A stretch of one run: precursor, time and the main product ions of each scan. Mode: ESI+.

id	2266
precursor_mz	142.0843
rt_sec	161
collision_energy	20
ProductMz | intensity
---: | ---:
103.7930 | 4
70.0728 | 24
70.0640 | 100
69.7880 | 4
64.6259 | 4
63.6768 | 4
54.0327 | 22
53.0426 | 29
51.7716 | 4
48.8565 | 4
47.0369 | 4
46.4374 | 4
45.6758 | 4

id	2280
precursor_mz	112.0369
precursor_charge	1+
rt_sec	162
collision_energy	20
ProductMz | intensity
---: | ---:
86.4085 | 14
80.4404 | 14
80.3305 | 14
71.3074 | 14
70.0655 | 100
67.3839 | 14
58.2227 | 14
47.7836 | 14
45.4159 | 14
44.4886 | 14
42.0334 | 66

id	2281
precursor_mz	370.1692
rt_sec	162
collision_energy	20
ProductMz | intensity
---: | ---:
370.1656 | 45
353.1502 | 47
352.1553 | 30
240.0983 | 30
225.0953 | 33
207.0867 | 38
200.9545 | 33
193.0570 | 46
183.1126 | 73
157.0758 | 31
156.0740 | 47
136.0633 | 29
133.0872 | 39
130.0463 | 42
110.0714 | 86
109.0378 | 43
97.0277 | 40
79.0534 | 36
67.0533 | 100
61.0387 | 82
46.0280 | 42
45.0325 | 63

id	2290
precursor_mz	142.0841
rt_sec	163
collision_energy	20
ProductMz | intensity
---: | ---:
142.0828 | 36
123.1480 | 5
116.5465 | 5
107.2024 | 5
99.4331 | 5
97.0852 | 36
96.1012 | 5
88.4808 | 5
74.0583 | 22
70.9944 | 23
70.0643 | 100
69.7499 | 5
56.0485 | 18
54.0341 | 23
53.8353 | 5
43.0523 | 32
43.0166 | 15
42.5693 | 5

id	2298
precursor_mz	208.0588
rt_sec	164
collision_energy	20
ProductMz | intensity
---: | ---:
175.1484 | 18
172.0359 | 84
170.1631 | 18
162.0512 | 68
161.9328 | 18
148.0723 | 100
135.0178 | 60
128.8551 | 18
121.0207 | 50
120.9584 | 18
91.9680 | 18
69.0312 | 82
45.9625 | 20
44.9787 | 92
41.0388 | 82

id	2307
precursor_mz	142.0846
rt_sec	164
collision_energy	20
ProductMz | intensity
---: | ---:
116.3057 | 3
112.8067 | 3
91.1964 | 3
81.2544 | 3
70.0638 | 100
68.8980 | 3
60.5089 | 3
58.2346 | 3
57.7051 | 3
56.9426 | 17
56.0487 | 19
55.8300 | 3
54.0325 | 9
44.9900 | 3
41.0387 | 18
40.9704 | 6

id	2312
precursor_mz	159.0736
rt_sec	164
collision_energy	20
ProductMz | intensity
---: | ---:
86.0965 | 56
71.0591 | 11
70.0647 | 100
69.0689 | 15
68.0485 | 17
57.5035 | 4
57.0331 | 24
56.9447 | 4
46.0699 | 13
46.0643 | 16
43.0538 | 35
42.8898 | 3
42.0345 | 17
42.0083 | 13
41.0384 | 43

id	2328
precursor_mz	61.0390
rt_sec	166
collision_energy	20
ProductMz | intensity
---: | ---:
46.8883 | 100

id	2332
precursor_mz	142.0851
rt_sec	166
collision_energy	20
ProductMz | intensity
---: | ---:
97.7476 | 12
96.0785 | 29
71.6183 | 12
70.0650 | 71
69.0691 | 56
65.1831 | 12
64.7271 | 12
59.4960 | 12
58.2490 | 12
57.0328 | 83
56.0486 | 61
55.0169 | 50
55.0063 | 12
54.0367 | 57
43.0287 | 88
42.0419 | 100
41.0379 | 75
40.9704 | 78

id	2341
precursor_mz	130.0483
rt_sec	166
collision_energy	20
ProductMz | intensity
---: | ---:
106.4454 | 14
97.3378 | 14
95.1299 | 14
87.7402 | 14
86.5869 | 14
78.6350 | 14
76.1106 | 14
68.6100 | 14
68.2109 | 14
62.5928 | 14
60.8321 | 14
56.9666 | 79
56.0485 | 68
55.9560 | 41
53.8768 | 14
53.2155 | 30
41.0378 | 100

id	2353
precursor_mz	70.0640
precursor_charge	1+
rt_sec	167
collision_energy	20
ProductMz | intensity
---: | ---:
70.0632 | 100
67.5905 | 4
65.9811 | 4
65.9160 | 4
56.0367 | 21
55.0295 | 32
48.9114 | 4
48.7160 | 4
47.4951 | 4
43.0537 | 18
41.0378 | 21

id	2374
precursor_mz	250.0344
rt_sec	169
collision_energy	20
ProductMz | intensity
---: | ---:
204.0512 | 13
203.0430 | 10
186.0197 | 100
179.0412 | 9
170.8629 | 4
158.0226 | 20
129.0338 | 19
127.5382 | 3
112.0202 | 14
104.0495 | 15
89.3433 | 3
83.0483 | 11
78.2341 | 3
76.0390 | 17
60.0427 | 11
58.9947 | 77
57.9865 | 15
55.0170 | 25
54.3833 | 3
54.0325 | 17
44.0127 | 7
42.0324 | 17

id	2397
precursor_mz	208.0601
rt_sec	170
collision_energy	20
ProductMz | intensity
---: | ---:
180.1446 | 72
165.7957 | 54
165.0776 | 62
164.0985 | 76
154.8556 | 18
134.0569 | 72
120.0425 | 100
115.0232 | 92
102.9699 | 18
56.9702 | 18
53.0377 | 74
45.0321 | 68
44.0209 | 74

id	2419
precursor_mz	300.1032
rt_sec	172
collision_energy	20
ProductMz | intensity
---: | ---:
174.5872 | 2
170.5611 | 2
161.7628 | 2
125.0335 | 11
124.0740 | 100
111.0061 | 3
109.0491 | 14
45.0333 | 17

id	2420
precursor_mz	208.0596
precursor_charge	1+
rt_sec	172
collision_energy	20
ProductMz | intensity
---: | ---:
188.2003 | 6
177.8147 | 6
176.9000 | 6
176.8582 | 6
169.9376 | 6
162.0507 | 26
150.0524 | 25
145.0739 | 33
145.0375 | 22
139.0042 | 35
136.0388 | 23
133.9464 | 6
120.0337 | 7
119.0140 | 100
79.0132 | 6
74.0065 | 19
73.9460 | 6
72.0980 | 6
68.9948 | 29
60.9081 | 6
44.9785 | 55
43.0166 | 27

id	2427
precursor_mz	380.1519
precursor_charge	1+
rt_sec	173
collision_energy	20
ProductMz | intensity
---: | ---:
269.0904 | 11
200.0819 | 14
199.0808 | 30
197.9580 | 19
183.0839 | 10
182.0772 | 100
172.0876 | 13
171.0844 | 75
170.0239 | 10
166.0571 | 26
165.0512 | 59
156.0616 | 40
137.0162 | 16
136.0736 | 67
123.0414 | 9
121.0271 | 11
119.0474 | 23
116.0686 | 13
110.0317 | 10
91.0511 | 13
84.0432 | 11
61.0384 | 9

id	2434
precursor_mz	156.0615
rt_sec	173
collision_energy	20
ProductMz | intensity
---: | ---:
152.8671 | 2
130.0623 | 11
122.1298 | 2
98.9040 | 2
84.0555 | 22
68.0351 | 15
58.0513 | 7
57.0434 | 9
43.0280 | 100

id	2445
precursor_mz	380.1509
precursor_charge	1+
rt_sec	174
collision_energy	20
ProductMz | intensity
---: | ---:
365.0934 | 12
362.0215 | 12
253.9463 | 17
225.0223 | 11
199.0807 | 18
183.0832 | 22
182.0785 | 100
171.0844 | 80
166.0567 | 13
165.0521 | 70
160.0497 | 11
157.0690 | 11
156.0621 | 38
139.0361 | 13
137.0771 | 23
136.0732 | 60
135.9580 | 12
128.9588 | 13
123.0423 | 19
111.0423 | 12
95.0457 | 13
91.0529 | 23

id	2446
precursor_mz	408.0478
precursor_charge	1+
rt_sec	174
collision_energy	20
ProductMz | intensity
---: | ---:
362.1322 | 41
361.9962 | 20
349.1125 | 47
331.0348 | 15
285.0419 | 38
263.0558 | 53
250.9764 | 26
246.0581 | 42
233.0638 | 38
216.7688 | 19
215.9652 | 63
208.0650 | 46
201.0843 | 100
194.0195 | 46
191.9684 | 21
142.0303 | 42
142.0154 | 42
141.0166 | 44
134.0432 | 36
127.9610 | 11
126.9442 | 64
81.0081 | 11

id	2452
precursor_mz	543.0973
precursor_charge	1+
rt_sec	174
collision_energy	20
ProductMz | intensity
---: | ---:
543.1011 | 100
519.8126 | 8
450.0624 | 15
435.0041 | 27
404.1093 | 18
393.0965 | 15
386.0973 | 35
316.0833 | 37
315.7619 | 8
298.0468 | 31
253.0058 | 26
246.0571 | 14
235.0165 | 42
228.0476 | 34
200.8414 | 8
191.0328 | 27
190.0314 | 27
177.9947 | 37
159.1485 | 26
153.0632 | 48
137.0433 | 30
86.9661 | 7

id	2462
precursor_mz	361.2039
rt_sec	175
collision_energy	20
ProductMz | intensity
---: | ---:
361.2005 | 50
343.1898 | 83
229.1506 | 69
227.1037 | 71
226.1135 | 74
220.9708 | 71
211.9391 | 66
204.9986 | 67
196.9570 | 55
182.0785 | 100
181.1315 | 95
152.0691 | 90
136.0730 | 66
134.0260 | 78
132.0993 | 53
130.0840 | 50
127.0364 | 95
123.0521 | 95
123.0420 | 66
120.0546 | 72
119.0474 | 71
81.9959 | 83

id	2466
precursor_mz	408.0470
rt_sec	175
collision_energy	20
ProductMz | intensity
---: | ---:
341.6610 | 20
292.0211 | 43
289.0289 | 45
288.0593 | 82
252.9971 | 59
238.2760 | 20
235.0670 | 75
229.0234 | 43
222.0639 | 96
209.0205 | 80
197.9955 | 57
194.0206 | 100
186.0759 | 65
181.0570 | 67
179.9923 | 45
177.9987 | 92
140.0834 | 18
116.0163 | 90
103.1247 | 18
71.9287 | 88
70.9565 | 100
56.9987 | 18

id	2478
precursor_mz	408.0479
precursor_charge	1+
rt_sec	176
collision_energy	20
ProductMz | intensity
---: | ---:
364.0666 | 57
302.7880 | 25
291.0274 | 41
258.9214 | 55
231.9983 | 57
217.0619 | 78
191.0573 | 18
186.0271 | 67
177.9996 | 71
171.0298 | 100
169.2090 | 18
159.8793 | 18
158.0580 | 88
156.1214 | 96
149.0206 | 18
145.8564 | 18
141.0001 | 67
140.0144 | 90
113.0721 | 94
112.0701 | 18
112.0369 | 57
61.0384 | 98

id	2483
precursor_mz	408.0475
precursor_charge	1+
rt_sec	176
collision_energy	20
ProductMz | intensity
---: | ---:
401.6899 | 7
400.3459 | 7
392.1195 | 18
390.1549 | 15
387.2189 | 7
325.1541 | 49
317.2900 | 7
259.9906 | 37
243.0414 | 100
232.0793 | 32
231.0813 | 24
230.9622 | 30
211.0709 | 28
201.0813 | 30
199.0646 | 37
196.1901 | 7
148.0399 | 28
146.0465 | 25
142.0305 | 42
137.1725 | 7
114.0642 | 28
68.0461 | 7

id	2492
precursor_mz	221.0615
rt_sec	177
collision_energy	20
ProductMz | intensity
---: | ---:
203.1142 | 19
202.1160 | 23
160.0605 | 13
149.0624 | 14
148.0587 | 38
135.0507 | 16
132.0393 | 22
130.0620 | 14
119.0321 | 17
81.0350 | 17
71.0583 | 68
71.0482 | 29
70.0638 | 100
57.0439 | 16
56.9417 | 19
44.0504 | 14
41.0390 | 43

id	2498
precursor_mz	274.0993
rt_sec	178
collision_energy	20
ProductMz | intensity
---: | ---:
274.1017 | 59
256.2609 | 24
228.0929 | 27
214.0801 | 22
194.0513 | 28
169.0577 | 29
164.5493 | 24
159.0734 | 31
141.0639 | 24
125.0707 | 33
115.0847 | 42
108.0782 | 17
90.9476 | 23
84.0449 | 29
71.0114 | 27
70.0640 | 100
68.0472 | 23
61.0273 | 32
55.0532 | 25
55.0285 | 22
44.0129 | 34
43.0537 | 28

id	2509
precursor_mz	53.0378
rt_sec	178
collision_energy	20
ProductMz | intensity
---: | ---:
46.5981 | 100

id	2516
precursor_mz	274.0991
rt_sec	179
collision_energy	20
ProductMz | intensity
---: | ---:
274.1010 | 100
229.0408 | 13
211.1031 | 25
210.0857 | 14
199.0672 | 14
196.9970 | 18
184.1066 | 12
184.0771 | 13
156.0610 | 15
142.0675 | 25
138.0645 | 23
126.0547 | 14
125.0685 | 51
100.0751 | 14
74.0231 | 19
71.0487 | 25
70.0641 | 23
55.0527 | 14
54.0408 | 25
54.0334 | 13
45.0322 | 18
44.0171 | 16

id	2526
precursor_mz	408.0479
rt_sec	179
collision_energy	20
ProductMz | intensity
---: | ---:
356.0864 | 38
287.0977 | 51
275.0142 | 46
262.0746 | 35
256.0605 | 21
247.9462 | 58
246.9324 | 35
245.9402 | 12
237.0596 | 12
229.0292 | 100
208.9802 | 50
192.0668 | 29
191.2180 | 12
181.1098 | 12
172.9570 | 61
167.1381 | 12
149.0321 | 12
148.0401 | 49
133.8336 | 12
89.9368 | 43
88.0084 | 12
84.0459 | 49

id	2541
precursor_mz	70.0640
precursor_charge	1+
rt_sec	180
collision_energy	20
ProductMz | intensity
---: | ---:
70.0623 | 97
62.2029 | 24
60.4087 | 24
56.0370 | 100
55.0288 | 97
49.9168 | 24
44.8636 | 24
43.1950 | 24

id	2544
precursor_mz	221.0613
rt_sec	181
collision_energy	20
ProductMz | intensity
---: | ---:
202.1167 | 18
162.0731 | 9
160.0619 | 12
148.0589 | 52
133.0490 | 14
122.0570 | 29
120.0368 | 16
119.0321 | 65
115.0377 | 16
86.0595 | 21
71.0602 | 40
71.0464 | 21
70.0639 | 100
69.0320 | 38
53.0378 | 47
46.0634 | 26
44.0478 | 37
43.0562 | 5
43.0363 | 20
43.0176 | 14

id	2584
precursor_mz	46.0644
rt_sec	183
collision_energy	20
ProductMz | intensity
---: | ---:
41.5885 | 100

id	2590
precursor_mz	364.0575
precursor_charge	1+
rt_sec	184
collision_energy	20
ProductMz | intensity
---: | ---:
304.1495 | 36
275.0164 | 34
230.9626 | 43
211.0644 | 49
196.0408 | 33
190.0785 | 42
185.0756 | 51
182.0787 | 67
181.0572 | 55
177.0606 | 83
170.0034 | 42
165.0516 | 81
142.0360 | 45
137.0801 | 61
136.0760 | 100
130.0462 | 36
119.0459 | 75
91.0511 | 41
84.0768 | 34
84.0420 | 44
78.9947 | 41
71.0118 | 57

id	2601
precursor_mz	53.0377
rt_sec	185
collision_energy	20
ProductMz | intensity
---: | ---:
47.4171 | 100

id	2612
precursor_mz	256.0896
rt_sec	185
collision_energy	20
ProductMz | intensity
---: | ---:
256.0882 | 82
210.0855 | 21
196.0686 | 100
166.0837 | 17
164.0773 | 29
150.0626 | 24
133.0801 | 14
130.0832 | 18
121.0743 | 13
116.0682 | 15
108.0423 | 22
70.0630 | 16
69.0687 | 24
57.0318 | 34
55.0538 | 12
54.0336 | 21
53.0117 | 16
53.0022 | 17
45.0327 | 28
44.0485 | 16
43.0546 | 15
41.0388 | 16

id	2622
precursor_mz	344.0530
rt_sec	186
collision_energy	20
ProductMz | intensity
---: | ---:
300.0172 | 18
283.2597 | 25
280.1548 | 21
266.1135 | 22
254.0036 | 22
215.0127 | 26
199.0424 | 32
195.9786 | 34
186.9859 | 30
183.0887 | 18
170.0379 | 25
169.0597 | 100
169.0450 | 40
169.0293 | 22
167.0535 | 62
165.0503 | 23
153.0379 | 70
123.0288 | 17
108.0875 | 19
91.0540 | 37
88.0707 | 22
86.0307 | 27

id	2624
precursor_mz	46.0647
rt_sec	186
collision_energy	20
ProductMz | intensity
---: | ---:
44.2865 | 100

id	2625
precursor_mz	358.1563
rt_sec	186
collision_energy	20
ProductMz | intensity
---: | ---:
233.1081 | 24
233.0119 | 29
230.0435 | 24
224.9828 | 37
207.0465 | 31
182.0777 | 50
181.0695 | 31
165.0516 | 28
164.9816 | 24
153.0423 | 27
152.0577 | 21
148.0367 | 91
145.0281 | 31
143.0789 | 20
143.0325 | 35
137.0783 | 29
136.0737 | 52
123.0420 | 29
120.0511 | 35
115.0680 | 43
95.0585 | 100
80.0111 | 29

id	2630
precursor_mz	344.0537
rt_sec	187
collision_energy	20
ProductMz | intensity
---: | ---:
259.1263 | 21
247.0550 | 32
182.0775 | 50
171.0211 | 55
170.0355 | 37
169.0577 | 100
169.0313 | 55
168.1071 | 44
168.0643 | 27
167.0504 | 21
153.0379 | 53
152.0317 | 53
150.0873 | 41
126.0306 | 36
116.0687 | 56
71.0128 | 71
70.0629 | 48
57.0331 | 10
50.0174 | 28
45.0325 | 47

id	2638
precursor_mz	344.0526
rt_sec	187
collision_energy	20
ProductMz | intensity
---: | ---:
344.0508 | 82
326.1198 | 55
317.2024 | 41
283.0498 | 52
272.0534 | 34
271.0074 | 49
258.0243 | 37
215.0143 | 69
179.0444 | 59
170.0418 | 54
169.0553 | 56
154.0663 | 76
153.0397 | 48
152.0326 | 100
125.0163 | 52
124.0044 | 51
121.0660 | 89
111.1089 | 21
110.0212 | 69
98.0338 | 69
62.0592 | 76
43.0288 | 90

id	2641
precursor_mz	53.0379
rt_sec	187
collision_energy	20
ProductMz | intensity
---: | ---:
40.2713 | 100

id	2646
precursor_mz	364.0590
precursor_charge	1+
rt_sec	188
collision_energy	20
ProductMz | intensity
---: | ---:
289.0717 | 22
245.0574 | 9
243.0156 | 40
197.0535 | 27
188.0319 | 28
186.9750 | 33
185.0790 | 100
183.0737 | 30
177.9950 | 24
167.8297 | 8
165.0533 | 39
138.0836 | 44
136.0760 | 27
124.0444 | 31
123.0403 | 31
122.0243 | 24
86.9896 | 37
85.0264 | 41
84.0421 | 40
70.0481 | 37
58.9961 | 48
56.9428 | 31

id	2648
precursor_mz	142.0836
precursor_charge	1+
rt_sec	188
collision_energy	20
ProductMz | intensity
---: | ---:
142.0829 | 100
110.9448 | 11
77.9341 | 11
56.9412 | 95
56.0523 | 35
50.0391 | 11
42.0336 | 75

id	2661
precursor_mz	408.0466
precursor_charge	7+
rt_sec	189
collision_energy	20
ProductMz | intensity
---: | ---:
503.0013 | 28
413.0240 | 12
394.5305 | 12
394.1996 | 12
289.9992 | 46
255.9846 | 49
245.0581 | 41
239.9901 | 23
229.9704 | 41
217.9475 | 44
209.9990 | 51
205.1145 | 29
194.9972 | 45
186.0740 | 100
172.0953 | 40
170.0249 | 73
159.9564 | 41
158.0266 | 63
131.9928 | 51
112.0204 | 82
100.0168 | 40
60.0442 | 86

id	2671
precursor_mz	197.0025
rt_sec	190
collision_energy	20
ProductMz | intensity
---: | ---:
178.0721 | 52
168.0887 | 32
156.0673 | 100
150.0689 | 60
145.1284 | 11
140.0552 | 62
136.0754 | 75
122.1020 | 11
122.0695 | 26
109.0364 | 26
107.8935 | 11
97.0492 | 49
94.0631 | 79
85.0490 | 56
79.9450 | 11
58.0636 | 28

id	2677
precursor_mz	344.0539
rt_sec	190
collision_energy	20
ProductMz | intensity
---: | ---:
344.0511 | 30
255.1068 | 15
240.0426 | 17
194.9679 | 21
171.0377 | 27
169.0579 | 100
169.0328 | 17
168.0414 | 18
167.0871 | 16
167.0511 | 24
157.0072 | 21
156.0634 | 32
152.0293 | 27
151.0924 | 33
151.0729 | 44
146.0613 | 20
133.0730 | 27
116.0732 | 26
107.0461 | 22
72.0446 | 18
70.0642 | 18
55.9321 | 19

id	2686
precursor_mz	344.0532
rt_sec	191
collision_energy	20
ProductMz | intensity
---: | ---:
344.0523 | 56
327.1241 | 52
326.0476 | 37
274.1230 | 45
265.0549 | 57
197.0052 | 49
170.0417 | 49
169.0592 | 37
169.0334 | 49
168.1011 | 51
165.0538 | 39
152.0267 | 67
152.0055 | 60
150.0877 | 52
148.1102 | 61
133.0821 | 53
126.0179 | 100
124.0389 | 79
122.0572 | 63
119.0468 | 64
55.0169 | 68
46.0382 | 49

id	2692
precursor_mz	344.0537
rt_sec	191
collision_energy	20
ProductMz | intensity
---: | ---:
344.0547 | 100
283.2614 | 42
282.0486 | 52
280.1150 | 68
246.9787 | 86
215.0121 | 68
197.5136 | 76
170.0372 | 73
169.0585 | 56
157.0165 | 51
152.0322 | 49
150.9642 | 48
150.0891 | 100
140.0125 | 57
123.0542 | 43
122.0582 | 41
102.9505 | 44
74.0598 | 65
61.0381 | 94
61.0283 | 59
53.0370 | 43
41.9878 | 52

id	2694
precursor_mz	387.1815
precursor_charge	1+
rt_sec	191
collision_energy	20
ProductMz | intensity
---: | ---:
387.1805 | 100
370.1779 | 19
324.1659 | 26
306.1476 | 16
259.1441 | 43
220.0100 | 49
213.1170 | 64
212.9909 | 55
203.1300 | 12
194.9219 | 12
193.0088 | 12
168.8575 | 12
165.0508 | 79
147.1100 | 75
130.0936 | 16
122.0573 | 52
111.0508 | 12
110.0575 | 60
108.0406 | 42
84.0421 | 91
55.9347 | 74
43.0194 | 26

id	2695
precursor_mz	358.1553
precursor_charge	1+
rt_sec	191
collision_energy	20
ProductMz | intensity
---: | ---:
199.0713 | 12
183.0743 | 12
182.1252 | 58
177.9798 | 12
171.0746 | 13
166.0543 | 17
165.0723 | 11
149.0683 | 13
149.0339 | 11
148.0370 | 100
138.0818 | 14
137.0753 | 17
133.0603 | 15
132.0391 | 17
130.0493 | 16
124.0446 | 12
122.0583 | 19
120.0418 | 14
112.0858 | 37
81.0433 | 19
79.0998 | 18
43.0390 | 19

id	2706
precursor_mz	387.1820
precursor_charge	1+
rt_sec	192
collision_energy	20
ProductMz | intensity
---: | ---:
387.1862 | 100
381.2021 | 14
375.7838 | 14
373.9215 | 14
356.6589 | 14
324.1501 | 53
319.7135 | 14
313.0043 | 14
278.1677 | 27
251.9933 | 64
242.1296 | 14
240.7717 | 14
212.1439 | 58
197.0407 | 56
192.0889 | 59
173.8445 | 14
157.8270 | 14
136.0889 | 31
131.8518 | 14
116.8606 | 14
84.0797 | 89

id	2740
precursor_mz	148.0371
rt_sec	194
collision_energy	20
ProductMz | intensity
---: | ---:
133.3105 | 16
132.0795 | 61
130.8359 | 16
129.6735 | 16
124.8650 | 16
82.9491 | 16
67.0280 | 66
66.5159 | 16
42.0355 | 100

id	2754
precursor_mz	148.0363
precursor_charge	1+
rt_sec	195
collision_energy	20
ProductMz | intensity
---: | ---:
135.0218 | 17
123.1288 | 17
122.8360 | 17
72.9348 | 100
55.9357 | 17

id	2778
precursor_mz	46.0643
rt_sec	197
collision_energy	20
ProductMz | intensity
---: | ---:
41.3233 | 100

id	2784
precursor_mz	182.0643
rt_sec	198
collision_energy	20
ProductMz | intensity
---: | ---:
154.0725 | 24
153.0559 | 28
136.0755 | 28
124.5754 | 7
124.0482 | 30
119.0492 | 41
116.6721 | 7
91.9891 | 7
86.0585 | 37
77.0375 | 32
71.0236 | 35
69.8839 | 7
55.0284 | 38
43.0277 | 100

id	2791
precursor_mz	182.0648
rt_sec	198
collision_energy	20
ProductMz | intensity
---: | ---:
163.9752 | 36
155.0733 | 42
154.0682 | 45
147.0889 | 25
138.0664 | 62
137.0424 | 51
136.0723 | 37
124.0482 | 50
124.0138 | 12
120.0495 | 23
103.0529 | 47
72.9361 | 61
70.4922 | 9
65.0388 | 42
60.1671 | 9
59.0604 | 10
56.0484 | 38
55.0271 | 47
52.6814 | 9
44.0120 | 47
43.0280 | 62
42.0330 | 100

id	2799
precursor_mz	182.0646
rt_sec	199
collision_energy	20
ProductMz | intensity
---: | ---:
182.0646 | 27
163.0590 | 30
154.5658 | 13
154.0710 | 100
150.0276 | 16
127.0825 | 26
126.0760 | 36
124.0486 | 51
119.0464 | 14
112.7893 | 11
109.0495 | 35
92.0554 | 40
82.0281 | 20
81.0715 | 24
69.0428 | 31
67.0529 | 23
51.0221 | 24
45.0331 | 30
44.0483 | 29
43.7563 | 10
43.0286 | 13
42.0339 | 71

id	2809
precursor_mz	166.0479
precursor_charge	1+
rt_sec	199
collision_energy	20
ProductMz | intensity
---: | ---:
150.0291 | 76
123.0417 | 91
122.0808 | 57
111.0624 | 66
105.9433 | 16
98.9290 | 16
95.9441 | 16
94.8725 | 16
93.9897 | 16
72.0019 | 16
60.0077 | 69
44.0307 | 100

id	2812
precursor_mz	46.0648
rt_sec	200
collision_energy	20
ProductMz | intensity
---: | ---:
41.1376 | 100
40.6802 | 100

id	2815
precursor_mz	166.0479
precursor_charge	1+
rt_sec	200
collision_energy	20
ProductMz | intensity
---: | ---:
148.0343 | 66
126.9852 | 67
123.0787 | 92
96.0429 | 62
81.9359 | 14
75.8845 | 14
57.0842 | 14
56.0477 | 72
43.0289 | 100

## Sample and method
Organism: Homo sapiens
Acquired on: Bruker TIMS tof MS
Study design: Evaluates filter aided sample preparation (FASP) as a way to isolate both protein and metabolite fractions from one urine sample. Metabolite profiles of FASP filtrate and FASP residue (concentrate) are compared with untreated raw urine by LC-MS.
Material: urine
Extract: FASP filtrate
This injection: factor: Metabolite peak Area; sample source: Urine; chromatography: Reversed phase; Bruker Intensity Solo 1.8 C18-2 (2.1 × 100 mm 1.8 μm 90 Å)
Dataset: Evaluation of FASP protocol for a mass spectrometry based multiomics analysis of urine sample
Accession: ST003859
